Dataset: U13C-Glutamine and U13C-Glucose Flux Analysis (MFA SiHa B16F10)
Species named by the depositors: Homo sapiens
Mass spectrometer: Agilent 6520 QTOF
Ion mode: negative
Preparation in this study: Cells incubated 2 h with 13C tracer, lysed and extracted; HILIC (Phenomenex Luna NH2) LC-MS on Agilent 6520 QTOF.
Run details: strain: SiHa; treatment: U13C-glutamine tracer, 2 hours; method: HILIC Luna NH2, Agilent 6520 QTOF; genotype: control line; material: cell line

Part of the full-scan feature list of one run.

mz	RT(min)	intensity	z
88.041	10.00	4.3e3	-
218.103	10.02	3.4e5	1
146.081	10.02	1.6e4	-
285.099	10.02	3.4e3	-
437.213	10.04	3.8e4	-
372.107	10.17	7.0e3	1
128.035	10.19	1.3e4	1
133.051	10.20	2.5e4	-
152.995	10.24	2.2e4	1
154.062	10.37	4.5e4	-
176.044	10.49	6.0e3	-
146.046	10.50	2.3e4	-
155.064	10.52	4.4e3	-
214.048	10.54	2.4e4	-
273.127	10.69	1.8e4	2
274.126	10.75	3.3e3	-
211.000	10.77	3.5e3	-
135.030	10.94	1.5e4	-
417.074	10.99	3.8e3	-
232.924	11.02	6.1e3	-
172.957	11.15	2.2e4	-
175.043	11.15	2.1e4	-
154.947	11.15	1.3e4	-
245.043	11.65	9.8e3	-
151.026	12.00	4.8e3	-
195.050	12.00	4.4e3	1
345.015	12.02	5.1e3	1
223.020	12.04	5.0e3	-
59.015	12.07	2.0e4	-
141.017	12.12	8.2e4	1
305.022	12.12	6.3e3	-
181.008	12.12	3.8e3	-
410.987	12.14	4.5e3	-
387.025	12.14	3.5e3	1
246.981	12.15	1.1e4	-
254.960	12.19	4.6e3	-
286.973	12.19	4.5e3	-
368.975	12.22	3.4e3	-
328.984	12.25	7.7e3	-
204.969	12.37	4.4e3	-
176.983	12.45	1.8e4	-
276.942	12.47	3.6e3	-
204.970	12.49	4.0e3	-
173.104	12.57	5.2e3	-
270.940	12.59	3.5e3	-
198.965	12.62	4.6e3	-
294.903	12.74	5.6e3	1
188.939	12.84	1.2e4	-
228.931	12.94	4.4e3	-
167.021	13.20	3.7e3	-
116.963	13.22	6.4e3	-
194.939	13.30	4.4e3	-
136.937	13.30	3.7e3	1
156.954	13.32	4.4e3	-
122.968	13.34	5.3e3	-
333.060	13.40	8.0e3	1
232.924	13.42	4.5e3	1
154.014	13.55	2.1e4	-
194.007	13.55	3.3e3	-
158.027	13.59	1.2e4	-
313.045	13.59	3.8e3	-
309.034	13.60	3.7e3	-
289.059	13.62	4.0e3	-
313.048	13.62	3.8e3	-
291.066	13.64	1.6e4	1
295.079	13.64	4.6e3	-
290.062	13.64	3.6e3	-
136.046	13.65	7.5e4	1
135.042	13.65	1.6e4	-
287.052	13.65	1.3e4	1
350.048	13.65	4.4e3	-
345.032	13.65	3.5e3	-
132.032	13.67	1.3e5	-
328.066	13.67	7.8e3	-
323.050	13.67	6.5e3	-
115.006	13.67	5.7e3	-
134.039	13.69	1.6e4	-
332.079	13.69	4.2e3	-
301.067	13.70	1.6e4	1
327.063	13.70	4.1e3	-
310.097	13.72	1.1e4	-
305.081	13.72	1.1e4	-
306.084	13.75	2.1e4	1
304.077	13.75	5.5e3	-
345.088	13.80	4.1e3	-
133.052	13.82	2.6e4	-
128.036	13.82	2.2e4	-
323.106	13.82	9.0e3	1
340.074	13.82	3.4e3	-
151.064	13.84	2.3e5	-
146.047	13.84	1.9e5	1
149.057	13.84	3.9e4	-
325.115	13.84	2.3e4	-
342.080	13.84	1.6e4	1
320.099	13.85	3.8e4	1
315.082	13.85	1.8e4	1
347.097	13.85	9.6e3	-
150.061	13.85	9.2e3	-
318.092	13.85	7.6e3	1
337.064	13.85	7.5e3	1
